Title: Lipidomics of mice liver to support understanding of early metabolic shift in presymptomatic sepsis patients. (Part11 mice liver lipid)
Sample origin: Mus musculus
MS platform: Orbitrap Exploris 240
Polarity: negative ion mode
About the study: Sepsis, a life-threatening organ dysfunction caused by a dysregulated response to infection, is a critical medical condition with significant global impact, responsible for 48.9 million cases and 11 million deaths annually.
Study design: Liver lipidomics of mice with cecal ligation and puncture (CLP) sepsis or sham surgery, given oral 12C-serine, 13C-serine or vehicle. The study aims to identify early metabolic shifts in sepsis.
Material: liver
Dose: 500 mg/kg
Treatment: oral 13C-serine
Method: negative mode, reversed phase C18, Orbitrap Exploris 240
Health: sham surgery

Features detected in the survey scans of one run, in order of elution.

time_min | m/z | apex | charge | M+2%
7.90 | 1134.397 | 9.5e4 | 1 | -
7.90 | 920.426 | 8.1e4 | 1 | -
7.90 | 891.468 | 7.8e4 | - | -
7.91 | 864.454 | 1.2e5 | - | -
7.92 | 494.106 | 9.2e4 | - | -
7.92 | 543.224 | 7.5e4 | - | -
7.93 | 255.822 | 7.9e4 | - | -
7.98 | 570.846 | 1.2e5 | - | -
7.99 | 1040.197 | 7.4e4 | - | -
8.00 | 288.936 | 2.4e5 | - | -
8.00 | 1089.183 | 1.8e5 | 1 | 75
8.00 | 1068.066 | 1.6e5 | 1 | 83
8.00 | 1053.093 | 1.1e5 | - | -
8.00 | 1180.161 | 8.7e4 | - | -
8.00 | 1082.116 | 7.8e4 | - | -
8.00 | 1028.098 | 7.1e4 | - | -
8.01 | 980.229 | 1.9e5 | - | -
8.01 | 836.581 | 1.6e5 | 1 | -
8.01 | 1055.094 | 1.4e5 | 1 | -
8.01 | 1054.099 | 1.3e5 | - | -
8.01 | 1115.225 | 9.4e4 | - | -
8.01 | 1037.210 | 9.2e4 | - | -
8.01 | 1080.113 | 9.1e4 | - | -
8.01 | 997.125 | 8.2e4 | 1 | -
8.01 | 316.887 | 7.8e4 | - | -
8.01 | 996.131 | 6.9e4 | - | -
8.02 | 995.199 | 3.6e5 | 1 | 53
8.02 | 1065.213 | 3.0e5 | 1 | 67
8.02 | 1064.223 | 2.6e5 | - | -
8.02 | 1063.228 | 2.2e5 | - | -
8.02 | 372.901 | 2.2e5 | - | -
8.02 | 987.210 | 1.2e5 | - | -
8.02 | 1077.111 | 1.2e5 | - | -
8.02 | 899.565 | 1.1e5 | 1 | -
8.02 | 1034.163 | 1.1e5 | - | -
8.02 | 638.833 | 1.1e5 | - | -
8.02 | 1076.109 | 1.0e5 | - | -
8.02 | 1038.209 | 1.0e5 | 1 | -
8.02 | 1113.227 | 1.0e5 | - | -
8.02 | 985.214 | 9.8e4 | - | -
8.02 | 576.863 | 9.6e4 | - | -
8.02 | 1049.116 | 9.4e4 | - | -
8.02 | 1022.058 | 8.1e4 | - | -
8.03 | 1090.104 | 3.0e5 | - | -
8.03 | 993.201 | 2.4e5 | 1 | -
8.03 | 1035.164 | 1.5e5 | 1 | -
8.03 | 1177.159 | 1.2e5 | 1 | 100
8.03 | 1062.473 | 8.1e4 | - | -
8.03 | 1029.097 | 7.9e4 | - | -
8.03 | 1066.067 | 7.8e4 | - | -
8.03 | 1038.130 | 7.1e4 | - | -
8.03 | 378.857 | 7.1e4 | - | -
8.04 | 1092.104 | 3.7e5 | 1 | 51
8.04 | 1160.413 | 1.4e5 | 1 | -
8.04 | 986.213 | 1.0e5 | - | -
8.04 | 981.226 | 1.0e5 | - | -
8.04 | 1065.124 | 9.9e4 | - | -
8.04 | 867.185 | 9.0e4 | - | -
8.04 | 1063.126 | 8.3e4 | 1 | -
8.04 | 1036.408 | 8.1e4 | - | -
8.04 | 864.495 | 7.3e4 | - | -
8.04 | 1005.153 | 7.3e4 | - | -
8.04 | 1012.231 | 6.7e4 | - | -
8.05 | 461.116 | 4.2e5 | - | -
8.05 | 1030.455 | 3.0e5 | - | -
8.05 | 241.056 | 3.0e5 | - | -
8.05 | 224.027 | 2.8e5 | - | -
8.05 | 225.025 | 2.0e5 | - | -
8.05 | 201.071 | 1.3e5 | - | -
8.05 | 1098.444 | 1.3e5 | - | -
8.05 | 1068.206 | 1.2e5 | - | -
8.05 | 778.536 | 1.1e5 | - | -
8.05 | 976.233 | 1.0e5 | - | -
8.05 | 1046.429 | 9.8e4 | - | -
8.05 | 1114.227 | 9.4e4 | - | -
8.05 | 671.119 | 9.3e4 | - | -
8.05 | 580.070 | 8.9e4 | - | -
8.05 | 995.129 | 8.4e4 | - | -
8.05 | 1021.428 | 8.3e4 | - | -
8.05 | 670.120 | 7.5e4 | - | -
8.05 | 946.439 | 7.1e4 | - | -
8.06 | 240.059 | 3.9e5 | - | -
8.06 | 1091.105 | 2.6e5 | - | -
8.06 | 776.522 | 2.3e5 | 1 | -
8.06 | 890.468 | 1.7e5 | - | -
8.06 | 968.485 | 1.6e5 | 1 | 29
8.06 | 1078.111 | 1.1e5 | - | -
8.06 | 1023.433 | 1.1e5 | - | -
8.06 | 906.449 | 1.0e5 | 1 | -
8.06 | 892.468 | 8.9e4 | - | -
8.06 | 1076.178 | 8.9e4 | - | -
8.08 | 203.087 | 2.9e5 | - | -
8.08 | 889.572 | 2.5e5 | 1 | -
8.08 | 1100.133 | 1.7e5 | 1 | 106
8.08 | 1079.112 | 1.4e5 | - | -
8.08 | 741.159 | 1.4e5 | - | -
8.08 | 389.094 | 1.3e5 | - | -
8.08 | 1081.114 | 1.0e5 | - | -
8.08 | 1008.461 | 9.1e4 | 1 | 61
8.08 | 886.452 | 8.8e4 | - | -
8.08 | 1039.131 | 8.0e4 | - | -
8.08 | 848.540 | 7.8e4 | - | -
8.09 | 822.482 | 3.7e5 | 1 | 45
8.09 | 878.504 | 2.4e5 | 1 | 30
8.09 | 1031.458 | 2.1e5 | 1 | -
8.09 | 507.121 | 1.8e5 | 1 | -
8.09 | 462.116 | 1.7e5 | - | -
8.09 | 952.439 | 1.5e5 | 1 | 47
8.09 | 978.441 | 1.3e5 | 1 | -
8.09 | 669.120 | 1.3e5 | - | -
8.09 | 912.569 | 1.1e5 | - | -
8.09 | 909.450 | 9.2e4 | - | -
8.09 | 463.114 | 8.7e4 | - | -
8.10 | 862.490 | 3.4e5 | 1 | -
8.10 | 1024.437 | 2.9e5 | 1 | 32
8.10 | 848.485 | 2.7e5 | 1 | -
8.10 | 926.499 | 2.2e5 | 1 | -
8.10 | 884.470 | 2.0e5 | 1 | -
8.10 | 1092.426 | 1.9e5 | 1 | -
8.10 | 579.070 | 1.5e5 | - | -
8.10 | 1047.117 | 1.4e5 | - | -
8.10 | 203.074 | 1.3e5 | - | -
8.10 | 968.424 | 1.1e5 | 1 | -
8.10 | 827.518 | 1.0e5 | - | -
8.10 | 984.458 | 9.0e4 | - | -
8.10 | 994.485 | 8.9e4 | 1 | -
8.10 | 787.575 | 8.6e4 | - | -
8.10 | 868.186 | 8.1e4 | - | -
8.10 | 951.455 | 6.8e4 | - | -
8.11 | 773.533 | 3.2e5 | 1 | -
8.11 | 898.502 | 1.9e5 | 1 | -
8.11 | 916.471 | 1.4e5 | 1 | -
8.11 | 946.492 | 1.2e5 | - | -
8.11 | 955.551 | 1.1e5 | - | -
8.12 | 911.566 | 1.9e5 | - | -
8.12 | 1020.430 | 8.3e4 | - | -
8.13 | 935.105 | 1.9e5 | 1 | -
8.13 | 927.561 | 1.4e5 | - | -
8.13 | 910.453 | 1.1e5 | 1 | -
8.13 | 955.446 | 9.5e4 | - | -
8.13 | 653.088 | 8.5e4 | 1 | -
8.14 | 815.178 | 3.8e5 | 1 | 71
8.14 | 1480.035 | 1.3e5 | 1 | 73
8.14 | 860.185 | 1.2e5 | 1 | 38
8.14 | 838.185 | 1.1e5 | - | -
8.14 | 859.186 | 1.1e5 | - | -
8.14 | 933.577 | 7.4e4 | - | -
8.14 | 908.562 | 6.8e4 | - | -
8.15 | 865.590 | 2.5e5 | 1 | -
8.15 | 980.441 | 2.0e5 | - | -
8.15 | 893.171 | 1.5e5 | - | -
8.15 | 975.429 | 6.7e4 | - | -
8.16 | 932.106 | 4.5e5 | 1 | 63
8.16 | 922.077 | 1.9e5 | 1 | 93
8.16 | 796.598 | 1.8e5 | - | -
8.16 | 892.172 | 1.5e5 | - | -
8.16 | 928.565 | 7.7e4 | - | -
8.16 | 522.195 | 7.0e4 | - | -
8.17 | 521.082 | 2.0e5 | - | -
8.17 | 846.472 | 1.4e5 | 1 | -
8.17 | 918.470 | 1.0e5 | 1 | -
8.17 | 880.195 | 8.5e4 | - | -
8.18 | 913.456 | 2.4e5 | 1 | -
8.18 | 812.475 | 2.0e5 | - | -
8.18 | 828.492 | 1.3e5 | 1 | 28
8.18 | 1042.411 | 1.1e5 | 1 | -
8.18 | 840.453 | 6.7e4 | - | -
8.20 | 850.481 | 3.7e5 | 1 | 18
8.20 | 569.086 | 1.5e5 | - | -
8.20 | 974.422 | 1.4e5 | - | -
8.20 | 512.166 | 1.3e5 | - | -
8.20 | 522.083 | 1.3e5 | 1 | -
8.20 | 1430.022 | 1.3e5 | 1 | 38
8.20 | 894.167 | 1.2e5 | - | -
8.20 | 982.533 | 1.2e5 | 1 | -
8.20 | 862.596 | 1.0e5 | - | -
8.20 | 879.195 | 8.9e4 | - | -
8.20 | 347.020 | 7.9e4 | - | -
8.20 | 970.415 | 7.6e4 | - | -
8.21 | 217.865 | 3.6e5 | - | -
8.21 | 249.978 | 3.5e5 | - | -
8.21 | 239.949 | 3.3e5 | - | -
8.21 | 229.921 | 3.1e5 | - | -
8.21 | 225.897 | 2.9e5 | - | -
8.21 | 235.926 | 2.5e5 | - | -
8.21 | 231.917 | 2.2e5 | - | -
8.21 | 229.874 | 2.0e5 | - | -
8.21 | 790.538 | 1.8e5 | 1 | -
8.21 | 209.834 | 1.6e5 | - | -
8.21 | 227.894 | 1.1e5 | - | -
8.21 | 1048.429 | 8.9e4 | - | -
8.21 | 219.892 | 8.4e4 | - | -
8.21 | 239.903 | 8.2e4 | - | -
8.21 | 221.889 | 7.7e4 | - | -
8.21 | 514.163 | 7.4e4 | - | -
8.21 | 616.224 | 7.0e4 | - | -
8.22 | 912.452 | 4.4e5 | - | -
8.22 | 568.089 | 2.3e5 | - | -
8.22 | 920.562 | 2.1e5 | 1 | 27
8.22 | 772.466 | 1.9e5 | 1 | 50
8.22 | 1026.520 | 1.5e5 | 1 | -
8.22 | 718.520 | 1.5e5 | - | -
8.22 | 818.546 | 1.4e5 | - | -
8.22 | 790.557 | 1.4e5 | - | -
8.22 | 798.469 | 1.3e5 | - | -
8.22 | 799.480 | 1.2e5 | - | -
8.22 | 981.443 | 1.1e5 | - | -
8.22 | 714.589 | 8.3e4 | - | -
8.22 | 260.932 | 7.5e4 | - | -
8.22 | 988.548 | 7.4e4 | - | -
8.22 | 1094.507 | 7.3e4 | - | -
8.22 | 1050.519 | 7.0e4 | - | -
8.23 | 810.565 | 4.1e5 | 1 | 16
8.23 | 958.532 | 2.2e5 | 1 | 27
8.23 | 784.501 | 1.8e5 | - | -
8.23 | 834.450 | 1.2e5 | 1 | -
8.23 | 465.247 | 1.1e5 | - | -
8.23 | 902.427 | 8.7e4 | - | -
8.23 | 543.224 | 7.6e4 | - | -
8.23 | 880.539 | 7.2e4 | 1 | -
8.24 | 876.475 | 1.7e5 | 1 | -
8.24 | 964.549 | 1.2e5 | 1 | 30
8.24 | 1110.400 | 8.1e4 | 1 | -
8.24 | 944.461 | 7.9e4 | - | -
8.24 | 886.535 | 6.8e4 | - | -
8.25 | 306.937 | 1.7e5 | - | -
8.25 | 866.456 | 9.2e4 | 1 | -
8.25 | 820.547 | 8.3e4 | - | -
8.25 | 876.159 | 7.6e4 | 1 | -
8.25 | 819.550 | 7.4e4 | - | -
8.25 | 595.101 | 7.1e4 | - | -
8.25 | 211.949 | 6.9e4 | - | -
8.26 | 494.106 | 1.3e5 | - | -
8.26 | 793.169 | 1.2e5 | 1 | 81
8.26 | 636.278 | 9.3e4 | - | -
8.27 | 814.500 | 1.9e5 | 1 | -
8.27 | 902.113 | 9.0e4 | - | -
8.27 | 894.082 | 7.8e4 | 1 | -
8.27 | 820.186 | 7.2e4 | 1 | 65
8.27 | 892.085 | 7.0e4 | 1 | -
8.28 | 636.482 | 1.1e5 | 1 | -
8.32 | 558.466 | 1.2e5 | - | -
8.33 | 568.494 | 2.3e5 | 1 | -
8.33 | 585.485 | 7.4e4 | - | -
8.39 | 274.960 | 9.0e4 | - | -
8.39 | 893.155 | 7.3e4 | - | -
8.39 | 888.570 | 7.0e4 | - | -
8.40 | 836.539 | 1.3e5 | 1 | -
8.40 | 906.479 | 6.7e4 | 1 | -
8.42 | 844.511 | 9.6e4 | 1 | 25
8.43 | 790.537 | 2.6e5 | 1 | 15
8.43 | 502.138 | 2.1e5 | - | -
8.43 | 255.822 | 1.5e5 | - | -
8.43 | 257.819 | 1.5e5 | - | -
8.43 | 812.543 | 1.4e5 | 1 | -
8.43 | 825.497 | 1.1e5 | - | -
8.43 | 271.921 | 8.9e4 | - | -
8.43 | 892.471 | 8.1e4 | - | -
8.44 | 816.575 | 4.0e5 | 1 | -
8.44 | 1006.454 | 1.7e5 | - | -
8.44 | 874.501 | 1.1e5 | 1 | -
8.45 | 938.467 | 4.1e5 | 1 | 19
8.45 | 876.498 | 3.0e5 | 1 | 22
8.45 | 798.482 | 2.0e5 | - | -
8.45 | 1000.439 | 1.3e5 | - | -
8.45 | 944.485 | 1.2e5 | 1 | -
8.45 | 824.484 | 1.1e5 | - | -
8.45 | 1068.426 | 1.1e5 | 1 | 30
8.45 | 800.482 | 8.0e4 | 1 | -
8.46 | 855.594 | 2.3e5 | 1 | -
8.46 | 838.491 | 1.5e5 | 1 | -
8.46 | 908.562 | 1.3e5 | 1 | -
8.46 | 902.496 | 1.1e5 | 1 | -
8.46 | 854.509 | 9.5e4 | - | -
8.46 | 928.437 | 8.4e4 | 1 | -
8.46 | 1074.443 | 7.6e4 | 1 | 35
8.46 | 922.492 | 7.1e4 | - | -
8.47 | 492.109 | 1.4e5 | - | -
8.47 | 860.470 | 1.2e5 | 1 | -
8.47 | 1007.458 | 9.6e4 | 1 | -
8.48 | 221.842 | 3.5e5 | - | -
8.48 | 504.135 | 1.4e5 | - | -
8.48 | 263.889 | 1.2e5 | - | -
8.48 | 313.968 | 8.1e4 | - | -
8.48 | 223.839 | 7.2e4 | - | -
8.48 | 503.140 | 7.0e4 | - | -
8.48 | 252.927 | 7.0e4 | - | -
8.49 | 1136.413 | 7.0e4 | - | -
8.52 | 1097.085 | 7.6e4 | 1 | 72
8.57 | 226.966 | 8.0e4 | - | -
8.61 | 378.918 | 1.5e5 | - | -
8.62 | 310.931 | 2.0e5 | - | -
8.62 | 232.915 | 6.9e4 | - | -
8.63 | 440.889 | 2.5e5 | - | -
8.64 | 294.885 | 1.1e5 | - | -
8.65 | 812.581 | 2.2e5 | 1 | 13
8.66 | 576.863 | 8.4e4 | - | -
8.69 | 748.528 | 8.6e4 | 1 | 26
8.70 | 878.591 | 2.4e5 | 1 | -
8.72 | 752.523 | 1.6e5 | 1 | -
8.73 | 242.943 | 3.9e5 | - | -
8.74 | 248.900 | 1.2e5 | - | -
8.74 | 709.551 | 9.1e4 | 1 | -
8.79 | 508.876 | 1.4e5 | - | -
8.79 | 321.904 | 8.0e4 | - | -
8.80 | 894.482 | 9.5e4 | 1 | 27
8.81 | 884.562 | 1.2e5 | 1 | 27
8.82 | 838.596 | 2.7e5 | 1 | -
8.82 | 832.510 | 1.5e5 | 1 | 25
8.83 | 913.581 | 1.4e5 | 1 | -
8.83 | 446.906 | 7.0e4 | - | -
8.86 | 887.565 | 3.8e5 | 1 | 16
8.92 | 791.503 | 1.4e5 | 1 | -
8.93 | 920.457 | 1.1e5 | 1 | -
8.94 | 261.892 | 1.4e5 | - | -
8.94 | 922.578 | 7.1e4 | 1 | -
8.96 | 790.499 | 2.9e5 | - | -
8.96 | 852.470 | 1.9e5 | 1 | 16
8.96 | 308.908 | 1.1e5 | - | -
8.96 | 842.591 | 9.1e4 | - | -
8.96 | 348.984 | 6.9e4 | - | -
8.97 | 342.051 | 8.1e4 | - | -
8.97 | 203.082 | 7.0e4 | - | -
8.98 | 1085.128 | 1.8e5 | 1 | 104
8.98 | 203.087 | 1.3e5 | - | -
8.98 | 858.486 | 9.1e4 | - | -
8.98 | 1212.512 | 7.8e4 | - | -
9.00 | 871.565 | 9.9e4 | 1 | -
9.00 | 1207.498 | 8.0e4 | - | -
9.00 | 203.978 | 7.4e4 | - | -
9.00 | 467.189 | 7.1e4 | - | -
9.01 | 512.166 | 1.3e5 | - | -
9.02 | 491.359 | 1.5e5 | - | -
9.02 | 1025.155 | 1.3e5 | - | -
9.02 | 1027.161 | 1.1e5 | 1 | 49
9.02 | 896.585 | 1.0e5 | - | -
9.02 | 1004.538 | 9.9e4 | 1 | 68
9.02 | 313.078 | 7.7e4 | - | -
9.02 | 1092.510 | 7.5e4 | 1 | -
9.03 | 1014.565 | 4.4e5 | 1 | 25
9.03 | 727.107 | 2.4e5 | - | -
9.03 | 936.549 | 2.2e5 | 1 | -
9.03 | 271.007 | 2.1e5 | - | -
9.03 | 1144.525 | 1.9e5 | 1 | 30
9.03 | 728.107 | 1.8e5 | 1 | 41
9.03 | 992.570 | 1.4e5 | 1 | 45
9.03 | 998.525 | 1.4e5 | 1 | 64
9.03 | 1082.554 | 1.3e5 | 1 | -
9.03 | 1078.543 | 1.1e5 | 1 | -
9.03 | 1030.538 | 1.1e5 | 1 | -
9.03 | 788.580 | 9.9e4 | 1 | -
9.03 | 1040.567 | 9.2e4 | - | -
9.03 | 843.589 | 8.8e4 | 1 | -
9.03 | 970.202 | 7.4e4 | 1 | 58
9.03 | 1014.505 | 7.0e4 | - | -
9.03 | 222.985 | 6.8e4 | - | -
9.04 | 930.554 | 2.6e5 | 1 | 23
9.04 | 962.553 | 1.7e5 | 1 | -
9.04 | 1138.507 | 1.3e5 | 1 | 41
9.04 | 1006.122 | 1.1e5 | - | -
9.04 | 1137.503 | 9.4e4 | - | -
9.04 | 1069.515 | 9.0e4 | 1 | -
9.04 | 882.479 | 8.0e4 | 1 | -
9.05 | 907.207 | 1.7e5 | 1 | 79
9.05 | 943.184 | 1.3e5 | 1 | 108
9.05 | 1066.512 | 1.2e5 | 1 | 56
9.05 | 1026.160 | 1.0e5 | - | -
9.05 | 1060.559 | 7.1e4 | 1 | -
9.05 | 1026.526 | 6.9e4 | 1 | -
9.05 | 362.933 | 6.9e4 | - | -
9.06 | 1077.540 | 2.5e5 | - | -
9.06 | 895.582 | 1.7e5 | - | -
9.06 | 1206.495 | 1.2e5 | - | -
9.06 | 1012.569 | 8.3e4 | - | -
9.06 | 300.013 | 7.5e4 | - | -
9.06 | 977.171 | 7.3e4 | - | -
9.08 | 820.511 | 1.4e5 | 1 | -
9.08 | 1021.198 | 1.4e5 | 1 | 94
9.08 | 938.551 | 1.0e5 | - | -
9.08 | 792.545 | 7.1e4 | - | -
9.08 | 1020.519 | 7.1e4 | - | -
9.10 | 211.949 | 8.5e4 | - | -
9.10 | 953.122 | 7.2e4 | 1 | 64
9.11 | 791.542 | 2.4e5 | - | -
9.12 | 766.538 | 3.6e5 | 1 | 45
9.12 | 904.606 | 1.9e5 | - | -
9.12 | 915.538 | 7.4e4 | - | -
9.13 | 976.505 | 1.5e5 | 1 | -
9.14 | 908.517 | 2.2e5 | 1 | 13
9.14 | 838.558 | 1.4e5 | 1 | 23
9.15 | 846.547 | 4.1e5 | 1 | 16
9.15 | 914.535 | 1.3e5 | - | -
9.15 | 905.610 | 1.1e5 | - | -
9.15 | 816.516 | 1.0e5 | 1 | -
9.15 | 1044.493 | 8.2e4 | - | -
9.16 | 830.523 | 8.9e4 | 1 | -
9.23 | 638.834 | 8.1e4 | - | -
9.26 | 255.822 | 1.3e5 | - | -
9.30 | 570.846 | 1.2e5 | - | -
9.31 | 372.901 | 1.9e5 | - | -
